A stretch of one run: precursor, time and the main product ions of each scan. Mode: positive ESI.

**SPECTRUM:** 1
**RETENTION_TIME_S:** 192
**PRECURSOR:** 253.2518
59.064(39)
88.938(4)
114.953(5)
116.969(84)
134.979(7)
195.036(100)
END

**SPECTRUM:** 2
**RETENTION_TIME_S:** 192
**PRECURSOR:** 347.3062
57.075(4)
58.079(4)
125.129(9)
254.263(9)
255.255(12)
273.270(5)
327.290(7)
329.292(100)
END

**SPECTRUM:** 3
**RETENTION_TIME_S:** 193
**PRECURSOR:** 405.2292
195.036(6)
323.226(100)
341.240(15)
364.254(10)
405.229(15)
END

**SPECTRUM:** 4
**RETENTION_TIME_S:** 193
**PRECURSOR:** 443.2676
309.212(100)
323.226(19)
327.213(6)
383.252(14)
383.287(6)
443.267(74)
END

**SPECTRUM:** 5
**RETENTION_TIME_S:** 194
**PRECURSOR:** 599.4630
219.174(20)
220.177(28)
221.181(9)
539.234(4)
581.450(1)
582.383(3)
599.464(100)
END

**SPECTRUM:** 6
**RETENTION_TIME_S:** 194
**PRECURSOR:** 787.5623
184.074(5)
309.212(21)
383.249(9)
401.257(9)
427.012(4)
443.269(71)
475.291(3)
503.193(9)
653.503(11)
705.499(3)
727.419(6)
727.541(31)
746.469(6)
787.559(100)
END

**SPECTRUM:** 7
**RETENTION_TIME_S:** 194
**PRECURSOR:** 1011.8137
309.212(6)
635.500(5)
667.519(96)
727.543(11)
1011.815(100)
END

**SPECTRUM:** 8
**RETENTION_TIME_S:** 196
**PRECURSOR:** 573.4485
116.967(7)
195.035(19)
473.386(4)
513.168(3)
532.225(12)
555.453(7)
573.451(100)
END

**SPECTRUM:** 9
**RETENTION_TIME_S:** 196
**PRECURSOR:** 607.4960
59.061(2)
165.091(23)
217.022(42)
323.223(28)
323.237(10)
413.274(5)
431.386(10)
431.409(30)
547.250(33)
589.403(17)
589.492(17)
607.498(100)
END

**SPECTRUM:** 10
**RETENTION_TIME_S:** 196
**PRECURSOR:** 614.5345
165.131(9)
175.153(7)
193.156(5)
245.221(10)
263.236(21)
281.245(92)
299.257(27)
315.250(10)
317.269(70)
419.360(8)
437.398(5)
459.012(6)
489.053(7)
561.490(39)
579.496(100)
579.544(5)
597.509(47)
614.533(12)
END

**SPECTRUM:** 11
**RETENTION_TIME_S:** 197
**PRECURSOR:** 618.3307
517.254(22)
618.332(100)
END

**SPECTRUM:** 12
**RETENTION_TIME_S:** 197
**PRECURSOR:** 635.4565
232.985(2)
337.221(3)
353.204(8)
355.212(10)
355.232(3)
355.242(2)
432.184(2)
635.453(100)
END

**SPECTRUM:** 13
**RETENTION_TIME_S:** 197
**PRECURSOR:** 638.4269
59.064(14)
232.982(6)
401.202(3)
444.361(9)
518.242(10)
518.298(6)
578.191(7)
582.236(36)
638.419(100)
END

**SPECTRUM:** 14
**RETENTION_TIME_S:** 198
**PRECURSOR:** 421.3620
59.062(1)
149.024(4)
154.932(1)
169.029(4)
184.076(1)
195.037(8)
227.142(3)
257.001(2)
275.019(2)
314.002(4)
326.036(4)
338.966(2)
339.206(4)
361.022(9)
361.064(3)
421.366(100)
END

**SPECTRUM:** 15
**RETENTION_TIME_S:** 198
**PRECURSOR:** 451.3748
59.065(19)
195.034(18)
257.049(9)
390.962(8)
415.356(4)
433.378(12)
451.373(100)
END

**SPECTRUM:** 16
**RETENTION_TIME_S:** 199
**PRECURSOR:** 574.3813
195.033(15)
195.047(9)
196.039(1)
196.052(4)
515.306(29)
539.454(2)
557.461(14)
574.378(100)
END

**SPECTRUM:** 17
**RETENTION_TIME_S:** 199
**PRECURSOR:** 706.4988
184.074(27)
195.041(2)
706.500(100)
END

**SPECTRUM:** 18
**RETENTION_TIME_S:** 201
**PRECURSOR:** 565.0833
116.968(4)
195.036(23)
310.995(4)
329.006(16)
371.054(100)
565.078(6)
END

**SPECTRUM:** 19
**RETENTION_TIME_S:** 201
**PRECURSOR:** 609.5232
59.067(6)
277.215(6)
415.210(100)
489.331(11)
549.265(10)
549.293(6)
574.502(4)
609.519(39)
END

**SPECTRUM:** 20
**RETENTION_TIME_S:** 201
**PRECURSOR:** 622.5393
184.073(36)
527.230(9)
559.470(100)
577.460(15)
577.483(9)
604.372(28)
604.450(19)
605.380(19)
END

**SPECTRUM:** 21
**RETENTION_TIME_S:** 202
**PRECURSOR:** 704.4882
184.071(21)
510.302(4)
704.487(100)
END

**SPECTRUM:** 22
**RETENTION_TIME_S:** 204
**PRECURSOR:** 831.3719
116.968(3)
195.036(24)
442.992(1)
581.277(3)
618.006(3)
619.011(7)
637.343(22)
813.040(7)
831.371(100)
END

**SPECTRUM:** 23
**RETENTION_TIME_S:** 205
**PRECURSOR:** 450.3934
195.036(7)
349.240(100)
367.247(9)
415.364(66)
END

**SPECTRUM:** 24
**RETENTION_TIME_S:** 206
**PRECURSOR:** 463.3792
116.965(11)
177.090(29)
179.076(6)
195.037(12)
257.080(3)
299.017(15)
403.362(8)
445.367(75)
463.385(100)
END

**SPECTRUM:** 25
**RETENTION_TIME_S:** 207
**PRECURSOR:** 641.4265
219.175(100)
361.238(15)
371.055(5)
641.433(94)
END

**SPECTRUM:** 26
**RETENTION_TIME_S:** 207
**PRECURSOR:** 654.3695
525.187(5)
525.231(8)
581.248(27)
637.308(48)
637.343(100)
654.364(5)
END

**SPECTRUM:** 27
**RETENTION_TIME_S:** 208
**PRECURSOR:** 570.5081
109.099(6)
116.970(13)
195.031(6)
209.185(6)
223.167(12)
225.189(21)
317.178(14)
371.234(16)
403.356(20)
481.435(23)
489.455(16)
489.473(32)
499.445(40)
499.459(34)
499.472(5)
517.458(76)
517.488(9)
535.469(92)
535.498(5)
552.396(5)
553.478(100)
END

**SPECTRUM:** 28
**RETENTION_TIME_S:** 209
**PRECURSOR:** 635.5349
59.065(23)
195.031(7)
276.098(8)
337.202(20)
353.202(12)
355.216(100)
357.177(7)
373.229(9)
373.245(4)
383.303(12)
400.150(8)
438.211(4)
475.361(5)
506.201(14)
562.251(18)
617.411(5)
617.438(5)
618.308(5)
618.327(10)
633.456(8)
635.536(89)
END

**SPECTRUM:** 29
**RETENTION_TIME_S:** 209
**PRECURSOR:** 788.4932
59.063(2)
59.066(4)
184.075(18)
195.042(2)
594.476(6)
603.522(2)
649.284(5)
770.340(1)
770.539(9)
771.556(3)
788.494(100)
END

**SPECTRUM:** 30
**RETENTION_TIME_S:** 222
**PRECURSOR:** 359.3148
59.064(5)
257.970(11)
341.309(65)
359.311(100)
END

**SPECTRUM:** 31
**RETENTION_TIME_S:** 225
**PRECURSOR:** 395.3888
98.940(4)
137.131(4)
140.989(9)
149.133(4)
195.035(13)
201.044(100)
232.984(6)
233.986(5)
250.985(4)
251.229(4)
293.015(5)
294.016(6)
359.355(6)
377.374(6)
377.395(6)
395.385(29)
END

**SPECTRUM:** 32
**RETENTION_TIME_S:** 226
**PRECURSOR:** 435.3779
116.968(45)
195.035(100)
314.984(26)
315.003(17)
352.195(26)
357.004(20)
375.006(10)
391.019(5)
399.361(16)
417.339(33)
417.377(66)
END

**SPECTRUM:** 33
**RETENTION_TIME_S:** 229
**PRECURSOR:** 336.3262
67.066(3)
69.074(5)
81.077(8)
83.087(5)
95.089(10)
97.103(4)
109.100(4)
123.116(4)
133.099(4)
137.131(5)
142.120(5)
149.130(3)
161.131(3)
184.171(3)
193.199(3)
195.037(3)
217.193(3)
240.232(5)
249.217(3)
254.250(4)
266.244(5)
277.028(3)
280.256(3)
301.289(19)
301.323(3)
319.299(52)
319.328(9)
336.325(100)
END

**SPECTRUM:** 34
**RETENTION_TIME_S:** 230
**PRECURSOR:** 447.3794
59.063(16)
116.967(11)
195.036(100)
253.086(27)
253.102(11)
447.381(73)
END

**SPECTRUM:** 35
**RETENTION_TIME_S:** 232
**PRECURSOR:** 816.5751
184.073(13)
185.076(1)
195.034(1)
622.315(1)
798.042(1)
798.558(12)
798.594(2)
816.571(100)
END

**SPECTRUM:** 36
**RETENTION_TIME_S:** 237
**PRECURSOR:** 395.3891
98.941(7)
140.987(10)
158.995(4)
195.034(5)
201.044(100)
219.053(10)
232.982(5)
233.987(7)
293.005(11)
294.006(10)
335.060(5)
377.287(7)
377.388(7)
395.386(8)
END

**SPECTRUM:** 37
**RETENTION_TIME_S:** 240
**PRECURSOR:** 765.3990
294.089(4)
378.181(6)
486.141(5)
542.209(23)
748.375(100)
765.405(15)
END

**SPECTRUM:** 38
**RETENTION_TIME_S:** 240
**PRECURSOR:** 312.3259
118.087(68)
118.122(5)
295.234(7)
312.325(100)
END

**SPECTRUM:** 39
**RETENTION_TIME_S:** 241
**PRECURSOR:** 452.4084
59.066(9)
59.083(4)
195.040(8)
199.146(11)
246.001(12)
417.377(100)
435.381(83)
435.431(12)
END

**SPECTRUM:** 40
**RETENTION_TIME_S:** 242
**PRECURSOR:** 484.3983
175.016(13)
231.077(13)
355.205(37)
411.264(100)
467.330(10)
END

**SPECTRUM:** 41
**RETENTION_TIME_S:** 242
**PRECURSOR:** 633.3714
195.036(100)
299.126(70)
498.154(10)
571.178(71)
END

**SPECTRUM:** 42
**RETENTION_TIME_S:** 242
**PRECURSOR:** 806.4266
195.040(15)
611.181(27)
612.194(100)
619.422(27)
776.133(31)
END

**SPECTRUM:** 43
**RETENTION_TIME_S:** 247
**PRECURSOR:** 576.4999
173.131(4)
223.166(4)
279.231(96)
305.261(4)
361.310(4)
415.360(4)
447.344(8)
475.379(7)
523.441(6)
541.456(14)
559.471(100)
576.497(63)
END

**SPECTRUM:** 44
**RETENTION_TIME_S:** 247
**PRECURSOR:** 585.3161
116.969(12)
195.035(100)
196.039(6)
391.067(6)
524.981(10)
585.321(7)
END

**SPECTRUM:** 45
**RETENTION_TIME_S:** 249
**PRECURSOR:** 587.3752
116.967(10)
195.036(100)
196.042(4)
217.020(12)
306.920(5)
393.040(97)
393.301(11)
395.067(18)
527.012(9)
587.376(95)
END

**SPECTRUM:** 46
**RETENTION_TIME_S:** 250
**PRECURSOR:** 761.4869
179.110(8)
219.174(67)
567.488(3)
657.340(4)
688.390(15)
698.357(6)
701.397(4)
701.419(4)
744.465(9)
761.497(100)
END

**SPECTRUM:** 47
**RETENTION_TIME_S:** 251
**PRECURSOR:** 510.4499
59.065(1)
85.027(2)
104.104(1)
493.427(2)
510.452(100)
END

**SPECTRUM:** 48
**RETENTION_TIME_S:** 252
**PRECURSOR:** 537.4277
59.061(17)
59.073(10)
116.968(24)
147.062(5)
195.035(68)
239.003(12)
281.050(22)
337.196(16)
356.105(8)
433.041(9)
477.331(85)
478.968(19)
479.208(9)
537.429(100)
END

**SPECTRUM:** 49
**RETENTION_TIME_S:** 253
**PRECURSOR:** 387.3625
116.965(19)
116.971(6)
133.102(4)
134.981(3)
151.132(5)
157.001(3)
173.128(4)
193.019(28)
195.035(75)
283.068(3)
287.271(6)
327.076(23)
369.043(31)
387.361(100)
END

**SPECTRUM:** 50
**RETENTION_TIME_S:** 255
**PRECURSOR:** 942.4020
116.971(4)
195.037(37)
748.376(9)
882.330(21)
882.387(8)
924.298(10)
942.404(100)
END

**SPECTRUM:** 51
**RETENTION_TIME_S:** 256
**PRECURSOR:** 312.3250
118.086(100)
229.111(5)
312.324(64)
END

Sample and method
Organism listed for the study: Homo sapiens/Rattus norvegicus
Sample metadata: method: QTOF positive mode
Study: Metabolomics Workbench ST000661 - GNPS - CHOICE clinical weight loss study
